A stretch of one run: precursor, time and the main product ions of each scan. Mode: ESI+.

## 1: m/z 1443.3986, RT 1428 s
ProductMz | 341.1047 | 342.0212 | 355.0990 | 356.1281 | 357.1773 | 429.1498 | 430.1206 | 431.0739 | 445.1239 | 503.1483 | 504.3529 | 505.3197 | 802.5822 | 823.7465 | 825.7585 | 1089.7643 | 1096.7783 | 1171.2979 | 1186.6010 | 1267.9650 | 1356.0316 | 1384.3712 | 1387.9486 | 1393.1371 | 1407.0697 | 1408.0834 | 1409.1794 | 1426.2806
int | 3 | 7 | 16 | 19 | 5 | 35 | 17 | 14 | 6 | 8 | 5 | 9 | 5 | 23 | 7 | 4 | 4 | 7 | 6 | 3 | 11 | 6 | 6 | 5 | 4 | 38 | 100 | 7

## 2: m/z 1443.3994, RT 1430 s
ProductMz | 325.2260 | 341.0631 | 355.1795 | 429.1246 | 430.1357 | 445.2074 | 503.3127 | 519.1473 | 725.2766 | 799.5824 | 823.8431 | 824.8711 | 825.8127 | 1036.7694 | 1179.2788 | 1221.7998 | 1247.1599 | 1314.0148 | 1355.1448 | 1355.9957 | 1384.4813 | 1388.9120 | 1390.9709 | 1392.6567 | 1407.3260 | 1408.4415 | 1418.7051 | 1424.9128
int | 8 | 11 | 30 | 47 | 20 | 19 | 20 | 12 | 7 | 9 | 49 | 16 | 22 | 9 | 9 | 9 | 8 | 7 | 21 | 20 | 18 | 13 | 10 | 19 | 64 | 100 | 8 | 14

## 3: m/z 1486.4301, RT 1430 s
ProductMz | 685.4810 | 824.8136 | 831.8047 | 837.2858 | 1040.3782 | 1156.2341 | 1190.1964 | 1219.1508 | 1229.8701 | 1326.1195 | 1425.4557 | 1434.5669
int | 38 | 13 | 16 | 62 | 58 | 71 | 100 | 55 | 47 | 72 | 63 | 90

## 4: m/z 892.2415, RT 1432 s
ProductMz | 147.0657 | 149.0449 | 167.0553 | 184.0737 | 207.0324 | 209.0110 | 221.0845 | 223.0636 | 225.0430 | 239.0948 | 266.9991 | 281.0509 | 285.0094 | 295.1030 | 299.0616 | 324.9860 | 326.9659 | 341.0179 | 342.9968 | 344.9763 | 355.0699 | 359.0282 | 400.9846 | 415.0365 | 418.9955 | 429.0887 | 475.0040 | 489.0539
int | 7 | 42 | 7 | 8 | 6 | 3 | 60 | 3 | 36 | 22 | 10 | 44 | 29 | 4 | 38 | 3 | 5 | 75 | 2 | 8 | 100 | 65 | 18 | 19 | 6 | 32 | 5 | 2

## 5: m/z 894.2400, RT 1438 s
ProductMz | 149.0449 | 184.0731 | 207.0316 | 221.0844 | 222.0847 | 225.0429 | 226.0401 | 239.0947 | 281.0508 | 282.0513 | 283.0486 | 285.0093 | 299.0620 | 300.0630 | 341.0175 | 342.0184 | 343.0158 | 355.0696 | 356.0713 | 357.0675 | 359.0277 | 360.0281 | 361.0264 | 402.9830 | 415.0376 | 429.0870 | 430.0898 | 431.0871
int | 37 | 100 | 8 | 52 | 11 | 24 | 8 | 19 | 25 | 14 | 9 | 21 | 25 | 10 | 39 | 16 | 28 | 57 | 26 | 24 | 41 | 22 | 26 | 8 | 10 | 14 | 8 | 12

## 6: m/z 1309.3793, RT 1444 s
ProductMz | 281.2753 | 355.0905 | 357.1443 | 372.2263 | 429.1260 | 430.1317 | 502.9977 | 504.1556 | 505.1204 | 577.2010 | 850.9560 | 861.5393 | 899.9182 | 1029.1804 | 1087.1942 | 1133.0781 | 1173.8701 | 1199.8909 | 1213.1897 | 1221.0652 | 1222.0735 | 1245.3202 | 1259.8441 | 1261.0906 | 1275.5902 | 1279.1107 | 1291.7869 | 1294.3245
int | 15 | 36 | 16 | 13 | 38 | 29 | 26 | 10 | 31 | 20 | 19 | 11 | 10 | 18 | 16 | 12 | 14 | 11 | 17 | 20 | 67 | 10 | 24 | 100 | 19 | 11 | 50 | 13

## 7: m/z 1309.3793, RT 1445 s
ProductMz | 341.1509 | 342.0845 | 354.9979 | 356.1747 | 429.1157 | 430.1005 | 445.2628 | 503.2078 | 504.2523 | 578.1558 | 799.1119 | 821.8029 | 822.9500 | 862.6948 | 875.7752 | 1013.1319 | 1046.1058 | 1075.9646 | 1147.2164 | 1220.2133 | 1221.1453 | 1244.4073 | 1250.2097 | 1252.3560 | 1260.3890 | 1274.5051 | 1276.3710 | 1291.1937
int | 9 | 9 | 28 | 19 | 41 | 25 | 8 | 33 | 11 | 20 | 8 | 8 | 8 | 7 | 9 | 8 | 10 | 9 | 21 | 9 | 50 | 14 | 10 | 8 | 100 | 14 | 8 | 10

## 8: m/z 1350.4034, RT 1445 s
ProductMz | 453.8856 | 523.4061 | 537.1722 | 710.4387 | 776.7839 | 801.4147 | 981.2412 | 1036.9447 | 1101.3204 | 1107.1886 | 1173.2831 | 1174.6913 | 1175.3888 | 1181.1327 | 1188.7898 | 1221.0234 | 1237.5619 | 1250.3142 | 1261.6633 | 1263.2173 | 1290.8599 | 1293.9647 | 1307.9625 | 1309.8871 | 1316.1995 | 1320.9849 | 1333.4834 | 1334.2268
int | 22 | 19 | 23 | 22 | 25 | 27 | 24 | 19 | 27 | 20 | 30 | 39 | 35 | 23 | 41 | 25 | 49 | 23 | 32 | 100 | 29 | 30 | 39 | 17 | 25 | 37 | 60 | 40

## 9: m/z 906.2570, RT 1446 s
ProductMz | 147.0657 | 149.0449 | 167.0554 | 184.0733 | 207.0324 | 221.0844 | 222.0844 | 225.0429 | 239.0948 | 266.9994 | 281.0509 | 282.0514 | 285.0095 | 299.0616 | 300.0619 | 341.0178 | 342.0183 | 344.9765 | 355.0699 | 356.0707 | 359.0283 | 360.0284 | 400.9848 | 415.0365 | 416.0367 | 418.9949 | 429.0886 | 430.0895
int | 8 | 49 | 8 | 16 | 8 | 73 | 10 | 43 | 27 | 9 | 45 | 9 | 29 | 39 | 9 | 72 | 19 | 9 | 100 | 29 | 66 | 20 | 17 | 18 | 6 | 6 | 30 | 12

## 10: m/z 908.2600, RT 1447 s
ProductMz | 149.0449 | 221.0845 | 222.0849 | 223.0805 | 225.0430 | 239.0948 | 281.0509 | 282.0512 | 283.0483 | 285.0094 | 299.0616 | 300.0622 | 301.0588 | 341.0179 | 342.0182 | 343.0159 | 355.0700 | 356.0707 | 357.0678 | 359.0282 | 360.0287 | 361.0261 | 400.9846 | 415.0360 | 417.0347 | 429.0885 | 430.0894 | 431.0873
int | 75 | 89 | 22 | 17 | 54 | 33 | 57 | 19 | 17 | 36 | 48 | 17 | 17 | 74 | 33 | 38 | 100 | 52 | 59 | 70 | 33 | 40 | 16 | 17 | 15 | 25 | 19 | 24

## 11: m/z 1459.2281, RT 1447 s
ProductMz | 1160.0822 | 1173.4980 | 1201.4144 | 1233.0978 | 1234.2001 | 1247.1765 | 1248.1615 | 1261.2130 | 1262.2223 | 1321.5148 | 1322.2058 | 1335.4301 | 1336.1628 | 1336.9938 | 1352.0707 | 1352.9507 | 1353.7882 | 1371.0349 | 1374.1101 | 1409.0101 | 1410.0979 | 1423.1980 | 1424.2096 | 1425.5992 | 1426.2799 | 1441.1989 | 1442.1105 | 1443.3531
int | 2 | 2 | 2 | 2 | 11 | 2 | 21 | 4 | 10 | 13 | 32 | 41 | 100 | 2 | 59 | 3 | 2 | 4 | 2 | 7 | 51 | 6 | 43 | 4 | 14 | 4 | 18 | 2

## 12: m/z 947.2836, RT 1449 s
ProductMz | 505.4034 | 542.5225 | 548.5759 | 591.5162 | 605.5103 | 662.4677 | 692.8010 | 702.5718 | 772.7121 | 773.3366 | 775.4925 | 776.6380 | 818.6276 | 825.7791 | 837.8558 | 846.3727 | 861.5793 | 864.9824 | 885.2250 | 886.8086 | 887.8525 | 888.9162 | 889.8043 | 911.8503 | 915.6746 | 928.6322 | 929.8843 | 934.8083
int | 24 | 41 | 58 | 28 | 28 | 23 | 26 | 45 | 25 | 35 | 33 | 25 | 61 | 25 | 38 | 33 | 39 | 35 | 28 | 56 | 40 | 70 | 40 | 70 | 45 | 100 | 82 | 26

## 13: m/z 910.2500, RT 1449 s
ProductMz | 149.0447 | 151.0414 | 221.0842 | 222.0849 | 223.0807 | 225.0426 | 239.0946 | 281.0511 | 282.0511 | 283.0482 | 285.0094 | 287.0063 | 299.0612 | 300.0603 | 301.0583 | 341.0174 | 342.0173 | 343.0150 | 344.0150 | 355.0698 | 356.0699 | 357.0671 | 358.0674 | 359.0298 | 360.0276 | 361.0261 | 402.9822 | 431.0867
int | 81 | 25 | 91 | 34 | 39 | 51 | 37 | 42 | 25 | 37 | 31 | 24 | 39 | 23 | 34 | 54 | 35 | 72 | 22 | 72 | 57 | 100 | 32 | 56 | 38 | 65 | 24 | 38

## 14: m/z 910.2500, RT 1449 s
ProductMz | 267.0636 | 268.0207 | 268.9535 | 281.1538 | 282.0224 | 283.1049 | 341.0275 | 342.0518 | 343.0026 | 343.9930 | 345.0101 | 355.0870 | 356.1063 | 357.0688 | 358.0264 | 359.0581 | 361.0197 | 429.1211 | 430.1183 | 431.1079 | 432.0999 | 433.1039 | 504.1470 | 505.1199 | 506.1757 | 507.1822 | 892.1371 | 893.2542
int | 5 | 3 | 4 | 7 | 4 | 11 | 12 | 12 | 17 | 6 | 4 | 31 | 32 | 47 | 16 | 15 | 4 | 43 | 51 | 100 | 51 | 40 | 4 | 9 | 4 | 3 | 5 | 15

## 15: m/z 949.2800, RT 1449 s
ProductMz | 334.7404 | 353.1358 | 355.0518 | 468.3403 | 554.5016 | 615.6294 | 660.8525 | 663.7712 | 743.5826 | 761.9358 | 787.6711 | 793.9144 | 816.9594 | 830.8389 | 837.8157 | 863.8509 | 864.8710 | 890.8383 | 891.9627 | 894.7327 | 912.5929 | 913.2670 | 914.8890 | 930.9428 | 931.8507 | 933.0113 | 934.8505 | 938.8372
int | 9 | 11 | 9 | 17 | 12 | 10 | 11 | 37 | 9 | 8 | 22 | 9 | 12 | 11 | 14 | 100 | 63 | 16 | 16 | 24 | 11 | 8 | 14 | 11 | 67 | 41 | 20 | 22

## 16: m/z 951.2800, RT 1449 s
ProductMz | 283.1007 | 535.1099 | 577.6511 | 591.5917 | 603.6867 | 635.5953 | 851.0648 | 862.9905 | 864.0794 | 865.8573 | 867.0181 | 875.3447 | 878.0562 | 879.5317 | 891.0998 | 891.7086 | 893.7360 | 898.5275 | 907.7743 | 911.7225 | 915.2904 | 920.8362 | 922.7114 | 932.7436 | 933.7754 | 934.7812 | 935.6301 | 936.8917
int | 24 | 24 | 37 | 28 | 25 | 23 | 41 | 73 | 31 | 75 | 30 | 24 | 27 | 24 | 32 | 86 | 25 | 23 | 30 | 30 | 46 | 39 | 25 | 38 | 100 | 37 | 26 | 42

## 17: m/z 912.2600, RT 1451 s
ProductMz | 269.0131 | 281.0642 | 282.1697 | 283.0706 | 285.0399 | 341.0121 | 342.0242 | 343.0352 | 344.0214 | 345.0195 | 355.0717 | 356.1310 | 357.0731 | 358.1054 | 359.0489 | 360.0859 | 361.0896 | 429.0892 | 430.0931 | 431.1238 | 432.1038 | 433.0904 | 434.0904 | 435.0599 | 506.1253 | 507.1237 | 894.4442 | 895.3337
int | 7 | 6 | 6 | 9 | 5 | 7 | 9 | 19 | 14 | 13 | 17 | 28 | 50 | 37 | 29 | 10 | 8 | 20 | 38 | 100 | 80 | 85 | 29 | 14 | 7 | 7 | 11 | 14

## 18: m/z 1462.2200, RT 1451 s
ProductMz | 539.0168 | 887.8718 | 952.1718 | 1042.1089 | 1142.2734 | 1149.2531 | 1162.1841 | 1162.9750 | 1168.0009 | 1236.1240 | 1237.3091 | 1249.0980 | 1250.2784 | 1251.3259 | 1265.6586 | 1294.2438 | 1324.2017 | 1325.2656 | 1338.6060 | 1339.3312 | 1355.2325 | 1362.0353 | 1374.0002 | 1402.7472 | 1413.0438 | 1427.2972 | 1429.3223 | 1453.1770
int | 8 | 8 | 14 | 16 | 7 | 8 | 11 | 18 | 11 | 22 | 15 | 26 | 12 | 15 | 8 | 19 | 27 | 51 | 73 | 58 | 36 | 18 | 19 | 16 | 100 | 24 | 54 | 25

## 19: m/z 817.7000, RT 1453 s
ProductMz | 184.0625 | 185.0830 | 186.0811 | 799.7575
int | 100 | 27 | 10 | 28

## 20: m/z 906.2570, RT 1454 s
ProductMz | 147.0655 | 149.0448 | 167.0553 | 184.0732 | 185.0784 | 207.0323 | 209.0112 | 221.0843 | 225.0428 | 239.0946 | 266.9987 | 281.0507 | 285.0093 | 295.1023 | 299.0615 | 324.9847 | 326.9659 | 341.0175 | 342.9980 | 344.9761 | 355.0697 | 359.0280 | 400.9843 | 415.0363 | 418.9951 | 429.0883 | 475.0022 | 489.0532
int | 7 | 44 | 6 | 14 | 2 | 8 | 3 | 63 | 37 | 23 | 10 | 42 | 31 | 5 | 41 | 2 | 5 | 70 | 1 | 8 | 100 | 67 | 15 | 18 | 7 | 30 | 5 | 2

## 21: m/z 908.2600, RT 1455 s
ProductMz | 147.0655 | 149.0447 | 221.0840 | 222.0836 | 223.0805 | 225.0426 | 239.0948 | 281.0507 | 282.0498 | 283.0488 | 285.0092 | 299.0613 | 300.0620 | 301.0578 | 341.0172 | 342.0174 | 343.0143 | 355.0694 | 356.0699 | 357.0670 | 359.0278 | 360.0282 | 361.0255 | 402.9796 | 415.0362 | 429.0881 | 430.0918 | 431.0878
int | 16 | 74 | 94 | 26 | 16 | 57 | 37 | 45 | 17 | 20 | 35 | 50 | 16 | 16 | 84 | 30 | 37 | 100 | 50 | 62 | 71 | 31 | 33 | 12 | 21 | 26 | 13 | 22

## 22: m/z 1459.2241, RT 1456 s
ProductMz | 778.7543 | 837.6746 | 1013.0823 | 1101.3702 | 1145.9857 | 1161.2836 | 1175.5884 | 1233.1211 | 1234.3619 | 1235.1693 | 1248.1284 | 1249.1022 | 1262.0139 | 1263.1971 | 1284.2441 | 1323.1727 | 1336.4567 | 1337.3002 | 1351.0831 | 1352.8923 | 1372.1621 | 1400.5494 | 1410.6682 | 1411.3390 | 1425.2992 | 1427.2809 | 1442.3922 | 1443.3588
int | 5 | 5 | 7 | 5 | 11 | 8 | 7 | 11 | 10 | 30 | 10 | 23 | 8 | 14 | 9 | 96 | 34 | 100 | 8 | 14 | 12 | 4 | 33 | 96 | 20 | 42 | 7 | 18

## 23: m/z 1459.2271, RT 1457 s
ProductMz | 1100.0846 | 1159.2214 | 1160.2186 | 1174.3351 | 1233.0566 | 1234.1976 | 1247.3330 | 1248.1979 | 1261.3303 | 1262.2545 | 1320.5967 | 1321.6781 | 1322.3473 | 1334.5977 | 1336.0885 | 1337.0955 | 1350.5081 | 1351.6229 | 1352.2699 | 1354.1553 | 1409.5718 | 1410.2847 | 1423.0522 | 1424.2413 | 1425.1915 | 1426.2308 | 1441.0900 | 1442.2725
int | 2 | 2 | 4 | 2 | 3 | 11 | 4 | 16 | 2 | 8 | 2 | 16 | 35 | 3 | 100 | 3 | 2 | 12 | 24 | 3 | 16 | 48 | 1 | 12 | 3 | 15 | 2 | 14

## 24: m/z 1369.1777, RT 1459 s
ProductMz | 1161.0516 | 1175.0232 | 1248.1827 | 1249.1180 | 1263.0706 | 1335.8676 | 1337.0684 | 1337.8267 | 1352.0079 | 1353.0010
int | 1 | 2 | 2 | 14 | 2 | 6 | 100 | 2 | 1 | 12

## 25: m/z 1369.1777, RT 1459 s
ProductMz | 1160.1541 | 1174.2322 | 1247.4025 | 1248.2417 | 1262.1107 | 1335.5682 | 1336.2970 | 1337.0928 | 1351.0410 | 1352.2096
int | 2 | 1 | 2 | 13 | 3 | 21 | 100 | 2 | 2 | 15

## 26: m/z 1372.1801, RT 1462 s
ProductMz | 1249.2959 | 1250.3717 | 1251.2087 | 1337.7939 | 1339.1696 | 1340.1721 | 1354.4713 | 1355.2273
int | 1 | 3 | 10 | 5 | 100 | 2 | 3 | 12

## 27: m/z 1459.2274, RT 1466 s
ProductMz | 812.9247 | 1025.3828 | 1026.4373 | 1027.2194 | 1160.9929 | 1235.2218 | 1237.4661 | 1248.4923 | 1249.1603 | 1263.2811 | 1293.4268 | 1322.4600 | 1323.3540 | 1335.9965 | 1337.2252 | 1337.9646 | 1351.3849 | 1352.6548 | 1353.2871 | 1372.2159 | 1388.1100 | 1410.7202 | 1411.3945 | 1424.7201 | 1425.5408 | 1427.1708 | 1442.4429 | 1443.4873
int | 5 | 7 | 8 | 4 | 25 | 28 | 6 | 8 | 40 | 5 | 4 | 36 | 66 | 10 | 100 | 5 | 8 | 10 | 16 | 7 | 5 | 47 | 59 | 14 | 28 | 11 | 6 | 12

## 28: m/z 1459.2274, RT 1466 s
ProductMz | 1086.1155 | 1146.0558 | 1159.2123 | 1160.0614 | 1174.2257 | 1233.2092 | 1234.1154 | 1247.3271 | 1248.1541 | 1262.2667 | 1321.2144 | 1322.1727 | 1334.1765 | 1335.5579 | 1336.2427 | 1337.1890 | 1351.3162 | 1352.1990 | 1409.3098 | 1410.1992 | 1411.1006 | 1422.7622 | 1424.1082 | 1425.4059 | 1426.2263 | 1441.5969 | 1442.3784 | 1459.2249
int | 2 | 3 | 3 | 7 | 3 | 6 | 20 | 9 | 28 | 5 | 17 | 60 | 3 | 43 | 100 | 4 | 10 | 37 | 16 | 57 | 2 | 4 | 75 | 6 | 18 | 5 | 9 | 2

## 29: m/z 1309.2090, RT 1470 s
ProductMz | 1101.1982 | 1115.1185 | 1187.4158 | 1188.3040 | 1189.1187 | 1203.1279 | 1275.6132 | 1277.0505 | 1277.8285 | 1292.3951 | 1293.1942
int | 3 | 3 | 1 | 3 | 19 | 1 | 1 | 100 | 3 | 6 | 19

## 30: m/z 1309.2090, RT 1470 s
ProductMz | 1026.1945 | 1100.2557 | 1114.1697 | 1187.2649 | 1188.1960 | 1202.2097 | 1276.1113 | 1276.9767 | 1290.8895 | 1292.1373
int | 1 | 2 | 3 | 5 | 23 | 2 | 100 | 3 | 1 | 24

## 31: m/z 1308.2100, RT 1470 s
ProductMz | 1025.0024 | 1099.0699 | 1113.2102 | 1187.0660 | 1201.2074 | 1273.8258 | 1275.0862 | 1275.8677 | 1290.0564 | 1291.1117
int | 1 | 5 | 4 | 25 | 2 | 4 | 100 | 2 | 3 | 23

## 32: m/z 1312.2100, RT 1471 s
ProductMz | 1103.2273 | 1116.2976 | 1117.2502 | 1189.1514 | 1190.4027 | 1191.2970 | 1205.2853 | 1277.4950 | 1279.1396 | 1279.9668 | 1293.8975 | 1295.2157
int | 3 | 1 | 2 | 2 | 6 | 19 | 1 | 2 | 100 | 2 | 2 | 22

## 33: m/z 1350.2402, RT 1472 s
ProductMz | 661.6757 | 744.4260 | 851.8953 | 853.6912 | 960.8439 | 980.5732 | 1027.1072 | 1061.7822 | 1063.0065 | 1066.7385 | 1097.8423 | 1144.7805 | 1180.9955 | 1188.2720 | 1189.3514 | 1221.6882 | 1249.2737 | 1262.9252 | 1266.7635 | 1277.8525 | 1282.7743 | 1287.9664 | 1290.3496 | 1292.0602 | 1294.5149 | 1307.7789 | 1335.0234 | 1350.2423
int | 22 | 21 | 20 | 26 | 25 | 62 | 54 | 37 | 46 | 32 | 52 | 27 | 23 | 23 | 60 | 20 | 23 | 55 | 44 | 23 | 33 | 37 | 48 | 30 | 25 | 25 | 23 | 100

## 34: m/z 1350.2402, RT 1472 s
ProductMz | 658.3674 | 817.6100 | 837.9477 | 892.0978 | 961.0658 | 969.5016 | 988.9584 | 995.9995 | 1014.1812 | 1015.4955 | 1016.4210 | 1021.9738 | 1116.7684 | 1146.7861 | 1174.2722 | 1180.1758 | 1262.1770 | 1266.2784 | 1290.1759 | 1291.0612 | 1292.5289 | 1299.3235 | 1306.7999 | 1312.5979 | 1314.7034 | 1317.8148 | 1332.8634 | 1343.5187
int | 18 | 25 | 35 | 21 | 23 | 14 | 20 | 28 | 26 | 16 | 35 | 31 | 25 | 17 | 44 | 13 | 53 | 15 | 28 | 48 | 33 | 63 | 44 | 14 | 27 | 16 | 100 | 21

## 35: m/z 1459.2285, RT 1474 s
ProductMz | 370.0718 | 401.9834 | 697.2607 | 1078.1375 | 1101.1156 | 1146.8423 | 1160.0199 | 1175.1281 | 1234.0929 | 1235.1628 | 1239.0997 | 1248.4204 | 1249.2311 | 1300.0741 | 1311.9830 | 1323.1887 | 1336.4761 | 1337.3711 | 1343.4581 | 1346.1254 | 1353.3602 | 1372.0576 | 1400.5596 | 1409.7996 | 1411.0896 | 1425.2677 | 1426.6567 | 1427.2574
int | 8 | 7 | 7 | 10 | 10 | 8 | 11 | 13 | 11 | 32 | 6 | 19 | 38 | 7 | 8 | 100 | 23 | 24 | 7 | 8 | 11 | 5 | 7 | 7 | 47 | 55 | 5 | 24

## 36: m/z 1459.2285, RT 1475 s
ProductMz | 1011.9879 | 1145.9382 | 1160.0787 | 1174.3180 | 1232.9352 | 1234.1442 | 1247.3191 | 1248.1445 | 1261.2498 | 1262.2455 | 1321.0938 | 1322.1698 | 1334.7159 | 1336.1085 | 1336.8998 | 1337.7416 | 1350.6306 | 1351.5596 | 1352.2555 | 1353.0571 | 1371.2828 | 1410.1399 | 1423.0166 | 1424.1272 | 1425.2849 | 1426.2679 | 1441.5260 | 1442.3226
int | 1 | 2 | 3 | 2 | 2 | 9 | 3 | 13 | 1 | 4 | 6 | 26 | 4 | 100 | 2 | 2 | 3 | 14 | 33 | 2 | 2 | 29 | 2 | 29 | 2 | 10 | 3 | 10

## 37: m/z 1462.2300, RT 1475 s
ProductMz | 816.3734 | 926.0070 | 958.6165 | 1015.2471 | 1070.7118 | 1089.2440 | 1135.9999 | 1149.1697 | 1159.0543 | 1162.1489 | 1219.9247 | 1233.4669 | 1235.1180 | 1237.1857 | 1251.2524 | 1324.2484 | 1325.1587 | 1339.2278 | 1355.2848 | 1356.0861 | 1388.3304 | 1395.3110 | 1404.1575 | 1412.4841 | 1413.2209 | 1427.3444 | 1429.2183 | 1445.1749
int | 17 | 33 | 18 | 12 | 13 | 16 | 25 | 18 | 13 | 16 | 12 | 12 | 12 | 91 | 62 | 49 | 100 | 92 | 41 | 32 | 18 | 21 | 12 | 24 | 86 | 98 | 15 | 23

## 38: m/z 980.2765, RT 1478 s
ProductMz | 147.0655 | 149.0448 | 167.0551 | 207.0321 | 209.0109 | 221.0843 | 225.0428 | 239.0947 | 266.9988 | 281.0507 | 283.0321 | 285.0093 | 295.1023 | 299.0613 | 324.9863 | 326.9655 | 341.0175 | 344.9759 | 355.0697 | 359.0279 | 400.9846 | 415.0360 | 418.9955 | 429.0883 | 460.9492 | 475.0034 | 489.0528 | 503.1052
int | 14 | 81 | 13 | 14 | 5 | 100 | 64 | 37 | 13 | 100 | 3 | 35 | 6 | 92 | 4 | 12 | 92 | 20 | 99 | 91 | 18 | 56 | 6 | 29 | 3 | 9 | 2 | 4

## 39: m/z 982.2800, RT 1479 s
ProductMz | 147.0655 | 149.0447 | 167.0554 | 221.0843 | 222.0842 | 223.0799 | 225.0429 | 226.0428 | 239.0945 | 281.0506 | 282.0507 | 283.0483 | 285.0096 | 299.0615 | 300.0626 | 301.0591 | 341.0173 | 342.0183 | 343.0163 | 355.0695 | 356.0709 | 357.0678 | 359.0280 | 360.0286 | 361.0249 | 415.0357 | 417.0354 | 429.0892
int | 17 | 100 | 15 | 88 | 19 | 16 | 62 | 13 | 32 | 82 | 26 | 21 | 27 | 73 | 21 | 21 | 66 | 27 | 27 | 72 | 33 | 33 | 60 | 23 | 25 | 33 | 22 | 14

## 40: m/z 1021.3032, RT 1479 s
ProductMz | 619.7006 | 649.6523 | 720.1345 | 742.7080 | 743.5614 | 747.8749 | 792.9109 | 804.1694 | 824.6381 | 834.0457 | 839.9687 | 852.0781 | 865.6339 | 877.1365 | 879.1341 | 888.7465 | 903.8110 | 917.7277 | 918.7082 | 921.7477 | 929.1302 | 936.8695 | 946.1008 | 960.9933 | 964.9545 | 977.0206 | 977.6827 | 1005.0591
int | 26 | 28 | 51 | 49 | 54 | 32 | 29 | 75 | 32 | 69 | 29 | 85 | 31 | 29 | 55 | 82 | 34 | 37 | 27 | 35 | 30 | 44 | 100 | 29 | 36 | 65 | 69 | 39

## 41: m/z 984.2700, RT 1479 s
ProductMz | 149.0447 | 151.0416 | 221.0842 | 222.0846 | 223.0805 | 225.0427 | 226.0429 | 227.0395 | 239.0950 | 281.0508 | 282.0514 | 283.0477 | 285.0085 | 287.0051 | 299.0613 | 300.0625 | 301.0579 | 341.0169 | 342.0181 | 343.0153 | 355.0692 | 356.0702 | 357.0676 | 358.0668 | 359.0288 | 360.0289 | 361.0255 | 417.0341
int | 100 | 20 | 82 | 37 | 38 | 68 | 25 | 25 | 30 | 73 | 41 | 55 | 26 | 22 | 71 | 33 | 43 | 56 | 36 | 50 | 50 | 41 | 62 | 23 | 48 | 34 | 52 | 22

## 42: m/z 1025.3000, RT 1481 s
ProductMz | 264.9996 | 354.1880 | 419.3473 | 431.1820 | 477.1923 | 581.5491 | 596.7616 | 639.3638 | 695.5232 | 699.3983 | 709.5306 | 712.8576 | 751.6276 | 752.7552 | 764.6140 | 802.8853 | 836.6015 | 849.8598 | 894.3572 | 936.9855 | 939.8764 | 940.8656 | 965.4208 | 966.2404 | 967.4275 | 1007.9017 | 1013.8260 | 1020.7062
int | 15 | 27 | 9 | 31 | 20 | 11 | 14 | 11 | 10 | 18 | 12 | 33 | 33 | 17 | 19 | 27 | 18 | 34 | 37 | 100 | 12 | 24 | 22 | 30 | 23 | 49 | 17 | 16

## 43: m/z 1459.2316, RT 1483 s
ProductMz | 838.8138 | 879.0118 | 977.2031 | 980.4396 | 1073.4646 | 1138.1025 | 1144.7841 | 1161.2087 | 1171.9032 | 1211.4670 | 1235.2186 | 1249.3795 | 1264.4802 | 1279.2928 | 1321.1392 | 1323.2424 | 1335.4611 | 1337.3145 | 1351.4738 | 1353.3839 | 1354.3539 | 1371.9840 | 1400.2455 | 1411.2069 | 1424.2491 | 1425.2576 | 1427.1273 | 1442.3462
int | 12 | 9 | 12 | 23 | 16 | 17 | 14 | 16 | 11 | 13 | 10 | 21 | 10 | 12 | 17 | 24 | 26 | 100 | 16 | 18 | 29 | 39 | 13 | 70 | 71 | 61 | 46 | 24

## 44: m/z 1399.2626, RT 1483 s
ProductMz | 1027.1084 | 1086.7726 | 1099.9897 | 1101.1482 | 1115.1754 | 1173.4286 | 1174.1766 | 1175.1818 | 1188.2451 | 1189.1342 | 1203.2531 | 1262.0150 | 1263.0746 | 1275.3899 | 1276.4716 | 1277.2545 | 1291.3191 | 1292.3624 | 1293.1635 | 1295.1997 | 1350.6425 | 1351.2897 | 1364.3610 | 1365.2452 | 1366.5625 | 1367.1859 | 1382.4625 | 1383.1725
int | 3 | 3 | 4 | 6 | 3 | 3 | 3 | 16 | 5 | 24 | 5 | 10 | 43 | 9 | 39 | 100 | 5 | 13 | 44 | 3 | 17 | 39 | 7 | 29 | 4 | 12 | 10 | 11

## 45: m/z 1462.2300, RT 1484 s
ProductMz | 507.3979 | 795.9414 | 801.5358 | 831.8971 | 851.6936 | 852.7667 | 928.7592 | 958.6965 | 1054.2595 | 1147.1772 | 1154.8524 | 1161.0802 | 1191.7959 | 1222.8821 | 1251.2422 | 1301.1174 | 1324.8123 | 1337.5486 | 1339.0951 | 1399.4954 | 1401.9789 | 1410.3033 | 1413.1045 | 1415.1597 | 1425.3202 | 1426.0798 | 1427.1973 | 1429.3662
int | 31 | 18 | 21 | 17 | 13 | 44 | 32 | 26 | 36 | 14 | 17 | 21 | 28 | 13 | 13 | 27 | 28 | 20 | 100 | 44 | 66 | 13 | 47 | 31 | 17 | 13 | 94 | 60

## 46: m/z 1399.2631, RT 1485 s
ProductMz | 984.9142 | 1012.0656 | 1099.2593 | 1100.2632 | 1113.1626 | 1114.2969 | 1172.9523 | 1174.1213 | 1187.2417 | 1188.1313 | 1202.3739 | 1261.3309 | 1262.1974 | 1274.3632 | 1275.4266 | 1276.2316 | 1291.1886 | 1292.1438 | 1310.3298 | 1311.0862 | 1339.3193 | 1349.5934 | 1350.2623 | 1363.1364 | 1364.3112 | 1366.1896 | 1381.5277 | 1382.3489
int | 1 | 1 | 2 | 6 | 2 | 4 | 1 | 5 | 5 | 18 | 4 | 4 | 17 | 2 | 25 | 100 | 7 | 35 | 1 | 3 | 2 | 7 | 19 | 4 | 16 | 8 | 4 | 6

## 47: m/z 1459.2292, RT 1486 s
ProductMz | 1160.2267 | 1173.5890 | 1174.4354 | 1233.3945 | 1234.2941 | 1247.2931 | 1248.1979 | 1261.1993 | 1262.2350 | 1273.3859 | 1321.2164 | 1322.1971 | 1334.6682 | 1335.5518 | 1336.2693 | 1350.9968 | 1352.2260 | 1354.4362 | 1370.9385 | 1409.7511 | 1410.3827 | 1423.5674 | 1424.4104 | 1425.4962 | 1426.2516 | 1440.1119 | 1441.2566 | 1442.2301
int | 2 | 1 | 3 | 3 | 6 | 5 | 16 | 3 | 15 | 1 | 2 | 19 | 3 | 36 | 100 | 8 | 31 | 1 | 2 | 6 | 17 | 14 | 45 | 5 | 10 | 1 | 4 | 13

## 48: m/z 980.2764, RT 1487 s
ProductMz | 147.0655 | 149.0447 | 167.0553 | 207.0315 | 209.0114 | 221.0842 | 223.0635 | 225.0428 | 239.0943 | 266.9987 | 281.0506 | 285.0086 | 295.1017 | 299.0614 | 324.9870 | 326.9644 | 341.0172 | 344.9756 | 355.0695 | 359.0280 | 400.8300 | 400.9845 | 415.0361 | 418.9967 | 429.0883 | 475.0055 | 503.0913 | 650.5620
int | 15 | 87 | 15 | 12 | 5 | 88 | 5 | 65 | 34 | 13 | 99 | 32 | 6 | 93 | 4 | 10 | 95 | 17 | 100 | 81 | 3 | 19 | 50 | 5 | 26 | 7 | 4 | 3

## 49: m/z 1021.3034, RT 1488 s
ProductMz | 555.3925 | 603.3851 | 663.7551 | 675.5569 | 711.6075 | 716.7878 | 725.2980 | 773.8303 | 831.4182 | 832.4526 | 847.9055 | 851.7872 | 853.2939 | 863.3845 | 904.1356 | 935.8024 | 943.7440 | 961.0250 | 961.9634 | 963.9686 | 975.7191 | 985.5908 | 988.7166 | 1003.1231 | 1003.8364 | 1004.4571 | 1005.7278 | 1009.7462
int | 27 | 37 | 95 | 64 | 44 | 49 | 22 | 18 | 16 | 17 | 27 | 36 | 22 | 26 | 26 | 20 | 44 | 45 | 19 | 17 | 23 | 27 | 19 | 100 | 39 | 16 | 48 | 20

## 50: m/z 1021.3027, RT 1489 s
ProductMz | 419.1284 | 510.9597 | 528.3627 | 577.4226 | 590.7820 | 591.5360 | 607.2845 | 619.6071 | 655.4212 | 669.1699 | 693.5125 | 743.0262 | 840.5278 | 895.6857 | 902.6909 | 904.8393 | 938.7554 | 960.0145 | 962.8284 | 963.9148 | 964.8988 | 980.1254 | 981.6099 | 987.4407 | 997.0602 | 1004.9338 | 1005.8891 | 1009.7662
int | 41 | 33 | 28 | 37 | 45 | 30 | 28 | 26 | 32 | 26 | 42 | 26 | 28 | 26 | 100 | 33 | 91 | 34 | 65 | 82 | 66 | 42 | 52 | 35 | 38 | 60 | 56 | 39

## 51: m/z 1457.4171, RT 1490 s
ProductMz | 342.1392 | 355.0807 | 356.0380 | 429.1967 | 430.0217 | 503.1837 | 504.2959 | 577.0651 | 854.7327 | 948.3834 | 1139.5383 | 1170.2893 | 1267.5688 | 1353.4225 | 1355.1444 | 1369.2622 | 1382.8032 | 1384.3890 | 1390.3988 | 1407.1986 | 1408.2256 | 1409.0071 | 1411.1366 | 1421.1505 | 1422.3855 | 1441.0127 | 1446.1530 | 1457.4313
int | 9 | 27 | 18 | 49 | 17 | 15 | 10 | 8 | 10 | 12 | 10 | 8 | 8 | 8 | 8 | 10 | 8 | 8 | 9 | 41 | 100 | 8 | 9 | 10 | 27 | 15 | 12 | 44

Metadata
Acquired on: LTQ Velos ETD
Run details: run type: pooled QC; method: LC-MS/MS lipidomics, positive mode
Study: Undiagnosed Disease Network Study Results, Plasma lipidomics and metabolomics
